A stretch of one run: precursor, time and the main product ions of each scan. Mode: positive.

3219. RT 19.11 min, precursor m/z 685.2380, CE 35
mz_array = { 324.938, 341.944, 342.763, 343.376, 354.821, 430.033, 486.782, 505.016, 522.697, 597.618, 626.232, 648.987, 666.743, 667.507 };
intensity_array = { 6293, 695, 8627, 788, 637, 807, 2646, 1158, 671, 1348, 777, 676, 9999, 102 };

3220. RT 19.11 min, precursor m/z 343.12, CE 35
mz_array = { 163.091, 233.013, 271.095, 288.899, 306.704, 324.911 };
intensity_array = { 357, 145, 319, 263, 340, 9999 };

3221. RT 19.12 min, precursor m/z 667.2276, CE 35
mz_array = { 264.735, 343.210, 397.455, 486.882, 505.148, 589.091, 648.348, 648.960 };
intensity_array = { 542, 4580, 3921, 6406, 6757, 1869, 1775, 9999 };

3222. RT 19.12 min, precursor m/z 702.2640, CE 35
mz_array = { 522.247 };
intensity_array = { 9999 };

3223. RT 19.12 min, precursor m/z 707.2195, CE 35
mz_array = { 365.138, 366.284 };
intensity_array = { 4514, 9999 };

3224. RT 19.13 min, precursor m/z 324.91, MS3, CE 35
mz_array = { 162.362, 163.015, 165.852, 185.399, 241.226 };
intensity_array = { 4831, 9999, 4548, 1561, 2685 };

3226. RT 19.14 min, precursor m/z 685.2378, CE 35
mz_array = { 325.016, 341.144, 342.046, 343.116, 423.153, 429.364, 486.899, 493.042, 504.814, 565.309, 613.091, 640.162, 649.152, 666.907 };
intensity_array = { 2217, 490, 1191, 9926, 435, 769, 1165, 406, 6601, 498, 1902, 901, 3188, 9999 };

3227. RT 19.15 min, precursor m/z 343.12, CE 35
mz_array = { 162.930, 181.181, 271.034, 288.906, 307.111, 324.834 };
intensity_array = { 1225, 137, 305, 150, 126, 9999 };

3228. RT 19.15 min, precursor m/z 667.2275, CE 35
mz_array = { 171.851, 325.007, 342.845, 385.251, 486.769, 600.910, 648.857 };
intensity_array = { 490, 4558, 1291, 414, 4235, 607, 9999 };

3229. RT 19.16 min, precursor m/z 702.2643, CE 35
mz_array = { 202.882 };
intensity_array = { 9999 };

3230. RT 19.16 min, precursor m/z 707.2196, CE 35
mz_array = { 365.155, 366.265, 412.165, 528.261, 603.098, 611.756 };
intensity_array = { 9809, 9999, 123, 114, 101, 111 };

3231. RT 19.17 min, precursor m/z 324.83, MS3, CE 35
mz_array = { 96.751, 102.900, 126.686, 297.183, 305.145, 307.096 };
intensity_array = { 799, 1518, 3142, 5541, 9999, 2832 };

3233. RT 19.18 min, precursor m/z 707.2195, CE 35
mz_array = { 264.663, 365.177, 366.114, 585.247 };
intensity_array = { 369, 9999, 5873, 1357 };

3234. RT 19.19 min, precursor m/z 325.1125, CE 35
mz_array = { 127.163, 144.942, 212.012, 213.070, 241.166, 252.905, 258.828, 268.186, 269.235, 270.906, 279.162, 288.931, 293.799, 307.172 };
intensity_array = { 198, 393, 518, 364, 142, 289, 710, 6904, 9999, 490, 176, 1571, 302, 381 };

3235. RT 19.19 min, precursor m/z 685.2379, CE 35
mz_array = { 342.951, 486.558, 525.333, 588.809, 625.032, 669.210 };
intensity_array = { 1615, 1997, 2257, 3503, 9999, 6557 };

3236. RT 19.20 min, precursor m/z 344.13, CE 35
mz_array = { 143.045, 146.023, 163.179, 164.140, 165.021, 178.872, 307.800, 325.275, 326.006 };
intensity_array = { 113, 100, 1660, 301, 119, 137, 721, 1410, 9999 };

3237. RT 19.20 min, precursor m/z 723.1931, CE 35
mz_array = { 314.338, 426.269, 503.230, 605.264 };
intensity_array = { 9999, 7377, 5786, 8964 };

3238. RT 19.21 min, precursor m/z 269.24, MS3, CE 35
mz_array = { 130.250, 167.367, 183.006, 212.121, 213.139, 251.919, 253.345 };
intensity_array = { 235, 236, 144, 4746, 9999, 169, 680 };

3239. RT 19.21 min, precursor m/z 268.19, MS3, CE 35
mz_array = { 183.976, 212.098, 213.109, 252.202 };
intensity_array = { 228, 9999, 292, 656 };

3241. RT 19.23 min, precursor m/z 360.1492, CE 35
mz_array = { 140.170, 174.211, 288.980, 313.216, 324.871, 342.325, 343.050 };
intensity_array = { 445, 247, 162, 136, 717, 1360, 9999 };

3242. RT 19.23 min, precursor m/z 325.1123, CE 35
mz_array = { 145.024, 162.901, 212.074, 246.892, 261.247, 268.206, 269.267, 271.108, 288.833, 307.009 };
intensity_array = { 174, 784, 194, 104, 100, 9999, 8896, 231, 768, 367 };

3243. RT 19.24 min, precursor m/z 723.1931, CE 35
mz_array = { 382.134, 526.154, 532.111, 536.379 };
intensity_array = { 9999, 5356, 5478, 7348 };

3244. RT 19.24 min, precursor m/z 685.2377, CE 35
mz_array = { 344.150, 345.181, 396.009, 396.970, 448.391, 494.922, 507.106, 525.628, 589.274 };
intensity_array = { 9823, 4045, 3803, 1509, 9106, 9999, 1393, 2553, 2986 };

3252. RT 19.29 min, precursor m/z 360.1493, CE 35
mz_array = { 180.896, 324.876, 342.903 };
intensity_array = { 221, 627, 9999 };

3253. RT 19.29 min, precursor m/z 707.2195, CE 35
mz_array = { 365.218 };
intensity_array = { 9999 };

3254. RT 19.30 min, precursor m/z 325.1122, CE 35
mz_array = { 144.951, 163.177, 184.101, 199.152, 223.078, 224.170, 226.224, 268.159, 269.293, 283.260, 289.191, 306.952 };
intensity_array = { 409, 359, 183, 191, 132, 203, 176, 7709, 9999, 209, 274, 395 };

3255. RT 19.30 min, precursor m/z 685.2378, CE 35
mz_array = { 182.147, 342.740, 343.380, 505.739, 563.756, 588.574, 589.342, 651.083, 669.316 };
intensity_array = { 1372, 3437, 1241, 5068, 9135, 9232, 9999, 6645, 7040 };

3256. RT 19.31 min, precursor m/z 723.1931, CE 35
mz_array = { 382.153, 617.780 };
intensity_array = { 9999, 6157 };

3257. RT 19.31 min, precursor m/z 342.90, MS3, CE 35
mz_array = { 86.514, 325.023 };
intensity_array = { 9921, 9999 };

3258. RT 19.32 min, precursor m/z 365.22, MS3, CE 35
mz_array = { 202.832, 286.999, 303.348, 305.178, 317.100, 347.113 };
intensity_array = { 1164, 763, 622, 9999, 192, 2480 };

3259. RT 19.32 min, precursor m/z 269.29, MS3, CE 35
mz_array = { 212.058, 213.089, 253.218 };
intensity_array = { 4243, 9999, 863 };

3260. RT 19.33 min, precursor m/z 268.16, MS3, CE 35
mz_array = { 156.117, 166.084, 212.100, 213.190, 225.462, 252.154 };
intensity_array = { 189, 191, 9999, 213, 149, 807 };

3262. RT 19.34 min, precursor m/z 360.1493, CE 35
mz_array = { 324.838, 343.001 };
intensity_array = { 1070, 9999 };

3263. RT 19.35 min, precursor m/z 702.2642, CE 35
mz_array = { 358.382, 666.921 };
intensity_array = { 5224, 9999 };

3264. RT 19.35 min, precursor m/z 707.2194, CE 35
mz_array = { 305.275, 365.247, 535.648 };
intensity_array = { 157, 9999, 111 };

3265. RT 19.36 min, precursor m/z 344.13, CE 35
mz_array = { 131.916, 144.907, 163.960, 180.912, 181.965, 285.196, 290.087, 307.361, 317.735, 325.835 };
intensity_array = { 194, 228, 560, 647, 235, 185, 429, 174, 173, 9999 };

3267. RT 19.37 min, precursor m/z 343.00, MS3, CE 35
mz_array = { 176.575, 325.076 };
intensity_array = { 3591, 9999 };

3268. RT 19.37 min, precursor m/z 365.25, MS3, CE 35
mz_array = { 185.076, 203.130, 245.319, 275.002, 305.184, 317.284, 335.183, 347.257 };
intensity_array = { 627, 2883, 317, 175, 9999, 124, 147, 7157 };

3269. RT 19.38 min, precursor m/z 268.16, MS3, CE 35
mz_array = { 212.061, 252.195 };
intensity_array = { 9999, 642 };

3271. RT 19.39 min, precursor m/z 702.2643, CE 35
mz_array = { 600.067 };
intensity_array = { 9999 };

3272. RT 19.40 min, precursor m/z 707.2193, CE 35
mz_array = { 365.207, 536.080 };
intensity_array = { 9999, 126 };

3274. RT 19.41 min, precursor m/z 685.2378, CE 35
mz_array = { 250.870, 288.831, 326.076, 342.939, 365.264, 668.124 };
intensity_array = { 1919, 1568, 1712, 2280, 2322, 9999 };

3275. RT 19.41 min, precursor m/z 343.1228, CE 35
mz_array = { 114.847, 181.949, 271.979, 308.129, 325.812, 326.945 };
intensity_array = { 206, 544, 1214, 1533, 9999, 528 };

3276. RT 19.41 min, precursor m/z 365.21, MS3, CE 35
mz_array = { 184.803, 203.152, 244.989, 305.180, 317.290, 335.308, 347.185, 355.861 };
intensity_array = { 163, 1512, 251, 9999, 220, 452, 7768, 164 };

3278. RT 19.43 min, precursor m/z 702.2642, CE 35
mz_array = { 539.882, 604.049 };
intensity_array = { 9999, 7382 };

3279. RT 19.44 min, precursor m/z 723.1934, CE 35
mz_array = { 349.160, 381.198, 518.762, 607.497 };
intensity_array = { 334, 9999, 904, 309 };

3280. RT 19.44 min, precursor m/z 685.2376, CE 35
mz_array = { 228.213, 343.802, 365.365, 649.675 };
intensity_array = { 2988, 9999, 6669, 5883 };

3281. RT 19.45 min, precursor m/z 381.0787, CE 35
mz_array = { 283.693, 311.686, 349.371, 363.320 };
intensity_array = { 7031, 9999, 5141, 7724 };

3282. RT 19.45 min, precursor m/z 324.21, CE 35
mz_array = { 212.145, 268.176 };
intensity_array = { 296, 9999 };

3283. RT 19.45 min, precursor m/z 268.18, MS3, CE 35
mz_array = { 184.163, 212.056, 252.185 };
intensity_array = { 120, 9999, 488 };

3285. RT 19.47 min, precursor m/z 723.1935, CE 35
mz_array = { 381.214, 500.118, 531.198 };
intensity_array = { 9999, 1300, 939 };

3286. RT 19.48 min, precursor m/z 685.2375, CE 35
mz_array = { 271.060, 312.965, 324.898, 344.164, 365.013, 486.138, 487.566, 493.967, 501.252, 544.458, 564.675, 566.052 };
intensity_array = { 3435, 6786, 4084, 7846, 5952, 3222, 2353, 9018, 9999, 7021, 2356, 4140 };

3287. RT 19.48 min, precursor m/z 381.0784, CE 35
mz_array = { 211.075, 248.835, 316.359, 321.191, 335.389, 338.939, 358.791, 362.746 };
intensity_array = { 3325, 1774, 7319, 2527, 4416, 1539, 2243, 9999 };

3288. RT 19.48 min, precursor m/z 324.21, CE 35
mz_array = { 212.203, 268.168 };
intensity_array = { 214, 9999 };

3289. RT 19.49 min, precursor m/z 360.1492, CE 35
mz_array = { 171.024, 181.038, 200.226, 226.187, 258.773, 281.294, 298.950, 300.352, 302.130, 320.998, 322.212, 325.939, 328.309, 332.337, 343.368, 344.148, 352.203, 353.211 };
intensity_array = { 140, 292, 399, 151, 1332, 1431, 296, 655, 621, 371, 160, 1710, 356, 612, 4880, 9999, 987, 3872 };

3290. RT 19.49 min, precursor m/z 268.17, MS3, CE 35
mz_array = { 184.026, 212.116, 252.170 };
intensity_array = { 102, 9999, 478 };

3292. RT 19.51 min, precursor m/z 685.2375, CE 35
mz_array = { 324.763, 343.022, 486.744, 504.586, 612.768, 648.797, 666.778 };
intensity_array = { 827, 9999, 481, 1108, 611, 2234, 1798 };

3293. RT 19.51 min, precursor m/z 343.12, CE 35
mz_array = { 162.884, 299.027, 306.851, 324.883 };
intensity_array = { 1261, 204, 456, 9999 };

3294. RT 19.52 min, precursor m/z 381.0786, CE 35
mz_array = { 261.324, 273.028, 340.307, 345.126 };
intensity_array = { 9999, 3789, 3784, 2968 };

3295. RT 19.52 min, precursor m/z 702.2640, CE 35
mz_array = { 521.805, 685.477 };
intensity_array = { 9999, 4482 };

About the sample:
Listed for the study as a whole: food metagenome, blank sample
MS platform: LTQ-FT (Thermo Fisher Scientific)
Sample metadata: food: Liquid milk; organism: food metagenome
Data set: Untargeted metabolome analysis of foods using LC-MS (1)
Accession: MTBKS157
